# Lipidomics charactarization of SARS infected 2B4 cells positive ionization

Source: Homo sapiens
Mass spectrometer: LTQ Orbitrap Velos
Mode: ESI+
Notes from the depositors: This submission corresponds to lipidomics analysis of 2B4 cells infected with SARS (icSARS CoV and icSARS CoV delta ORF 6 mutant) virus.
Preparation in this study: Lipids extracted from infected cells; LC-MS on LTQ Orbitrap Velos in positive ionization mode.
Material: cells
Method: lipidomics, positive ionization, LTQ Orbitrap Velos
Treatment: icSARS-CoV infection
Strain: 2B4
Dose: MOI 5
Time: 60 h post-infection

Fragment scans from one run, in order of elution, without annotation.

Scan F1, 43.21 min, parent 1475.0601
704.606 / 12, 705.717 / 20,
706.594 / 28, 714.649 / 15,
731.713 / 61, 744.708 / 100,
745.702 / 16, 761.861 / 11,
768.610 / 19, 770.680 / 10,
775.670 / 14, 783.647 / 15,
933.780 / 11, 1417.135 / 11

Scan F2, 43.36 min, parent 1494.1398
734.551 / 91, 748.571 / 13,
760.578 / 100, 761.521 / 2,
774.629 / 13, 917.634 / 6,
943.663 / 6, 1435.046 / 5

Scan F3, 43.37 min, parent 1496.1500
734.611 / 64, 735.623 / 100,
736.609 / 53, 748.673 / 8,
749.687 / 18, 750.696 / 6,
760.633 / 60, 761.641 / 97,
762.617 / 67, 774.671 / 7,
775.673 / 17, 776.729 / 8,
918.783 / 6, 1437.070 / 9

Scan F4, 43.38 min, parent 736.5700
184.029 / 100, 185.024 / 34,
186.023 / 14

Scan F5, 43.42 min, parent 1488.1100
718.550 / 12, 728.610 / 13,
732.699 / 16, 744.680 / 17,
758.785 / 16, 769.622 / 6,
770.824 / 13, 782.690 / 9,
784.691 / 6, 786.725 / 8,
884.776 / 100, 885.699 / 87,
910.720 / 38, 911.678 / 81

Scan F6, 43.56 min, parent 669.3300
277.237 / 8, 295.259 / 88,
339.985 / 25, 613.463 / 2,
652.251 / 100

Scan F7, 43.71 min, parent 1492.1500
706.590 / 25, 731.641 / 10,
732.612 / 100, 734.649 / 4,
746.643 / 13, 758.665 / 10,
760.614 / 94, 761.683 / 16,
774.646 / 16, 786.633 / 25,
787.719 / 4, 800.735 / 4,
943.676 / 12, 1433.272 / 9

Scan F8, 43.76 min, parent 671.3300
277.252 / 5, 279.294 / 3,
295.225 / 54, 296.245 / 21,
297.261 / 31, 340.028 / 10,
340.998 / 12, 342.042 / 15,
652.484 / 4, 653.684 / 16,
654.404 / 100

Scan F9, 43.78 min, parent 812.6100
184.029 / 100, 185.021 / 15,
186.003 / 3, 627.585 / 11

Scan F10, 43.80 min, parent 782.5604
184.025 / 20, 599.551 / 19,
723.514 / 100, 724.197 / 4

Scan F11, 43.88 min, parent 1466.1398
705.641 / 6, 706.620 / 100,
720.561 / 12, 732.631 / 18,
734.618 / 14, 746.658 / 3,
748.746 / 3, 760.635 / 84,
761.631 / 8, 774.659 / 14,
889.703 / 3, 943.711 / 12,
944.808 / 5, 1407.141 / 8

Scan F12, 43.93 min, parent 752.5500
362.271 / 2, 364.268 / 12,
365.278 / 16, 366.265 / 8,
387.286 / 4, 388.298 / 8,
389.297 / 6, 390.276 / 5,
391.283 / 9, 392.284 / 5,
611.562 / 100, 612.278 / 4,
734.602 / 8

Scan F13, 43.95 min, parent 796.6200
184.026 / 100, 185.009 / 11,
185.978 / 2, 654.566 / 2,
655.576 / 14, 779.418 / 2

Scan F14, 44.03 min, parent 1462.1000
308.066 / 35, 692.676 / 37,
706.684 / 51, 718.661 / 63,
730.733 / 64, 732.679 / 76,
744.677 / 87, 746.674 / 75,
758.653 / 51, 760.757 / 27,
770.758 / 39, 884.724 / 100,
885.676 / 93, 941.917 / 32

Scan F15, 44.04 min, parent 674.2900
311.207 / 23, 336.258 / 2,
364.257 / 100, 656.524 / 17,
657.427 / 6

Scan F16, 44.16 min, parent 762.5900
184.051 / 100, 185.043 / 28,
186.031 / 11, 378.311 / 3

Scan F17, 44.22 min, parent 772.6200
184.009 / 100, 184.998 / 17,
186.002 / 5, 603.554 / 2,
631.529 / 6, 649.518 / 3,
729.501 / 31

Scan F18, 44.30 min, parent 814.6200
184.029 / 100, 185.016 / 25,
186.012 / 9, 629.618 / 4,
673.557 / 35, 691.579 / 3,
755.555 / 6, 771.534 / 40

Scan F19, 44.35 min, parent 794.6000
184.024 / 72, 651.596 / 4,
652.604 / 14, 653.547 / 100,
654.198 / 5

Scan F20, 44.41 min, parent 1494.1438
707.613 / 4, 732.599 / 8,
733.644 / 13, 734.602 / 100,
735.594 / 3, 748.627 / 12,
760.609 / 98, 761.624 / 10,
762.608 / 7, 774.627 / 16,
917.718 / 4, 943.753 / 7,
1435.225 / 7

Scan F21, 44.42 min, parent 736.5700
184.048 / 100, 185.038 / 30,
186.038 / 13

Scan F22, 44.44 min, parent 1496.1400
734.610 / 63, 735.571 / 94,
736.659 / 56, 748.682 / 11,
749.622 / 11, 750.593 / 7,
760.619 / 57, 761.643 / 100,
762.690 / 60, 774.673 / 7,
775.587 / 13, 776.747 / 7,
945.793 / 7, 1437.202 / 11

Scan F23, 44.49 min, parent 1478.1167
692.634 / 7, 717.731 / 4,
718.615 / 100, 719.358 / 5,
732.690 / 20, 734.597 / 6,
744.726 / 12, 760.642 / 81,
761.670 / 5, 770.827 / 4,
774.730 / 18, 786.708 / 6,
943.746 / 11, 1419.126 / 7

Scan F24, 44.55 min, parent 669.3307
277.254 / 10, 295.248 / 84,
340.008 / 26, 650.813 / 2,
652.257 / 100

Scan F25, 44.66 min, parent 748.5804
184.012 / 100, 364.271 / 50,
385.283 / 19, 390.270 / 3,
607.549 / 3, 705.518 / 2,
730.536 / 8

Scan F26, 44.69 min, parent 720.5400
184.032 / 16, 577.586 / 10,
578.616 / 14, 579.557 / 100,
580.538 / 2

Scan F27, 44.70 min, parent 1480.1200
706.677 / 33, 718.728 / 45,
719.627 / 100, 720.600 / 84,
732.654 / 80, 734.677 / 32,
746.723 / 26, 748.697 / 43,
760.689 / 80, 761.795 / 51,
762.757 / 48, 774.670 / 35,
775.687 / 18, 1421.294 / 21

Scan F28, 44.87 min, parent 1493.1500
706.586 / 25, 707.588 / 17,
732.588 / 88, 733.635 / 100,
734.616 / 13, 746.675 / 15,
747.618 / 14, 760.627 / 76,
761.645 / 82, 774.728 / 14,
775.651 / 20, 786.620 / 17,
787.695 / 20, 1434.172 / 13

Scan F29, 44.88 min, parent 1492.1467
706.588 / 16, 720.786 / 3,
731.675 / 3, 732.627 / 100,
734.690 / 5, 746.656 / 13,
758.728 / 6, 760.666 / 89,
761.707 / 3, 774.671 / 18,
786.693 / 20, 915.782 / 5,
943.688 / 8, 1433.249 / 8

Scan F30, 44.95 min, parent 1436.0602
577.600 / 73, 603.561 / 10,
642.344 / 9, 704.740 / 19,
706.899 / 10, 718.659 / 100,
730.754 / 11, 732.757 / 27,
744.633 / 9, 760.673 / 17,
816.610 / 11, 901.523 / 8,
915.813 / 8, 916.774 / 10

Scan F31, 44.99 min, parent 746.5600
184.054 / 11, 603.606 / 9,
604.627 / 13, 605.583 / 100,
606.301 / 4

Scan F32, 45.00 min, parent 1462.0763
577.661 / 49, 603.533 / 100,
702.579 / 10, 706.750 / 12,
718.574 / 36, 730.631 / 22,
732.546 / 10, 744.643 / 67,
758.791 / 10, 760.759 / 12,
770.543 / 18, 860.490 / 9,
884.574 / 15, 942.929 / 9

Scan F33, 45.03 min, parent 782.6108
184.009 / 100, 599.539 / 16,
627.551 / 2, 641.581 / 8,
722.871 / 3, 723.512 / 77,
724.200 / 3

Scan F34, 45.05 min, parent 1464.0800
603.592 / 13, 703.724 / 14,
704.668 / 90, 706.653 / 20,
718.704 / 21, 732.687 / 100,
734.692 / 15, 746.657 / 25,
758.624 / 25, 760.646 / 88,
761.722 / 27, 774.695 / 20,
943.729 / 36, 944.727 / 27

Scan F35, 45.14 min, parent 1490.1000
704.653 / 42, 730.658 / 100,
732.636 / 65, 734.780 / 19,
744.741 / 32, 756.694 / 19,
758.620 / 54, 760.654 / 97,
770.688 / 18, 774.711 / 31,
786.714 / 67, 787.779 / 19,
969.731 / 25, 970.740 / 28

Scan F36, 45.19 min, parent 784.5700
184.038 / 100, 185.021 / 7,
600.539 / 3, 724.539 / 13,
725.549 / 13

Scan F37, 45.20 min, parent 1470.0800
706.648 / 10, 708.737 / 17,
734.589 / 88, 735.600 / 100,
736.689 / 42, 737.621 / 12,
748.738 / 16, 749.683 / 27,
750.756 / 18, 762.720 / 17,
764.115 / 11, 918.855 / 12,
1411.129 / 9, 1452.506 / 15

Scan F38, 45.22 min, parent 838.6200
184.030 / 100, 185.026 / 21,
185.997 / 5, 525.447 / 2,
653.609 / 23

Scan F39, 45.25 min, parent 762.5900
184.029 / 100, 185.013 / 28,
186.025 / 10, 378.281 / 13,
385.287 / 4

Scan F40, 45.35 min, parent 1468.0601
706.677 / 26, 707.669 / 31,
708.623 / 15, 732.643 / 9,
733.588 / 12, 734.603 / 100,
735.690 / 17, 736.757 / 7,
748.601 / 21, 760.647 / 23,
761.601 / 34, 762.682 / 24,
917.694 / 6, 1409.139 / 9

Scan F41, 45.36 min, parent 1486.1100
627.740 / 24, 690.636 / 26,
691.717 / 42, 692.581 / 70,
704.764 / 41, 706.817 / 52,
716.784 / 26, 718.728 / 97,
742.680 / 55, 744.790 / 33,
768.684 / 100, 782.665 / 39,
794.760 / 55, 796.654 / 39

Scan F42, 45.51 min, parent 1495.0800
733.627 / 9, 734.622 / 83,
735.620 / 75, 748.670 / 11,
749.625 / 11, 760.616 / 84,
761.628 / 100, 762.612 / 8,
774.650 / 10, 775.626 / 13,
943.696 / 8, 944.711 / 12,
945.697 / 6, 1436.109 / 12

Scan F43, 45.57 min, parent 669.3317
277.258 / 10, 295.260 / 91,
339.972 / 29, 613.465 / 7,
652.236 / 100

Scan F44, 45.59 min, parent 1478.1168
692.593 / 12, 717.814 / 5,
718.639 / 100, 732.678 / 13,
734.602 / 11, 744.571 / 18,
746.613 / 5, 759.855 / 4,
760.630 / 85, 761.640 / 5,
774.663 / 17, 786.664 / 10,
943.755 / 8, 1419.193 / 7

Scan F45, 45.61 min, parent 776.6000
184.046 / 35, 185.026 / 11,
186.014 / 4, 359.281 / 3,
364.269 / 9, 387.294 / 35,
390.278 / 100, 392.301 / 3,
413.411 / 5, 416.295 / 4,
418.320 / 13, 591.607 / 3,
635.594 / 7, 758.594 / 20

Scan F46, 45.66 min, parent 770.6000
184.017 / 25, 627.608 / 8,
628.626 / 15, 629.552 / 100,
630.209 / 5

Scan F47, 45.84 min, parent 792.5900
184.035 / 34, 607.610 / 3,
650.650 / 12, 651.574 / 100,
652.345 / 4, 733.547 / 2,
748.555 / 11, 749.547 / 5

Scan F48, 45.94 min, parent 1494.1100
719.622 / 6, 720.703 / 7,
732.602 / 7, 733.633 / 18,
734.626 / 87, 748.644 / 13,
760.635 / 100, 761.658 / 15,
774.641 / 19, 775.706 / 11,
776.660 / 6, 943.740 / 11,
944.762 / 7, 1435.188 / 8

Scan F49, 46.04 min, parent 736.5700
183.999 / 100, 184.997 / 33,
186.008 / 15, 378.257 / 4,
556.541 / 4, 693.529 / 3,
718.596 / 2

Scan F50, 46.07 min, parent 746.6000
184.035 / 100, 184.999 / 18,
186.055 / 6, 505.359 / 3,
506.388 / 2, 603.586 / 2,
604.628 / 3, 605.598 / 27

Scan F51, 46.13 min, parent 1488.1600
718.604 / 8, 744.602 / 100,
745.314 / 4, 758.638 / 14,
770.639 / 11, 927.670 / 7,
1429.232 / 3

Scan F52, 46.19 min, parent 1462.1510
718.607 / 94, 732.609 / 12,
744.597 / 100, 745.576 / 2,
758.630 / 13, 901.765 / 7,
927.682 / 7, 1403.133 / 7

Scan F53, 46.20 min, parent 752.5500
360.278 / 4, 363.305 / 30,
364.278 / 30, 365.272 / 9,
366.288 / 4, 388.328 / 4,
389.337 / 13, 390.290 / 100,
391.304 / 5, 392.307 / 12,
393.319 / 13, 394.326 / 7,
611.580 / 92, 734.606 / 25

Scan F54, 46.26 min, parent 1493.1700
718.606 / 85, 719.636 / 78,
732.616 / 26, 733.738 / 21,
744.646 / 26, 745.675 / 31,
748.660 / 30, 749.646 / 28,
760.688 / 19, 774.652 / 88,
775.633 / 100, 788.721 / 13,
789.766 / 17, 1434.186 / 18

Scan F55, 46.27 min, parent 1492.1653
718.616 / 83, 732.680 / 20,
744.634 / 28, 745.626 / 9,
746.621 / 15, 747.693 / 10,
748.616 / 31, 758.723 / 6,
760.646 / 11, 774.642 / 100,
788.675 / 13, 901.719 / 5,
957.769 / 7, 1433.233 / 8

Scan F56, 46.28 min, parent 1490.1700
719.709 / 9, 744.621 / 82,
745.647 / 100, 746.622 / 89,
758.648 / 14, 759.649 / 11,
760.708 / 13, 770.610 / 7,
771.765 / 10, 772.637 / 7,
927.679 / 6, 928.679 / 7,
929.780 / 10, 1431.291 / 8

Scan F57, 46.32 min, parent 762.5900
184.032 / 100, 185.019 / 31,
186.025 / 11, 378.315 / 5,
385.274 / 2, 577.524 / 5

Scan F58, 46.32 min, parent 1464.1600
718.618 / 69, 719.595 / 87,
720.676 / 56, 732.701 / 13,
733.612 / 11, 734.700 / 6,
744.600 / 61, 745.596 / 83,
746.602 / 100, 759.680 / 11,
760.629 / 13, 928.701 / 9,
929.764 / 8, 1405.242 / 14

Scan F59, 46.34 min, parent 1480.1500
718.590 / 46, 719.615 / 91,
720.624 / 52, 732.669 / 15,
734.693 / 22, 735.640 / 17,
745.639 / 19, 746.701 / 20,
760.625 / 55, 761.618 / 100,
762.617 / 53, 774.665 / 17,
775.632 / 14, 1421.212 / 15

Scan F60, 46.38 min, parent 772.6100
184.026 / 100, 185.017 / 19,
186.021 / 7, 504.380 / 2,
505.362 / 4, 506.391 / 3,
629.615 / 5, 630.641 / 3,
631.600 / 21, 729.525 / 6
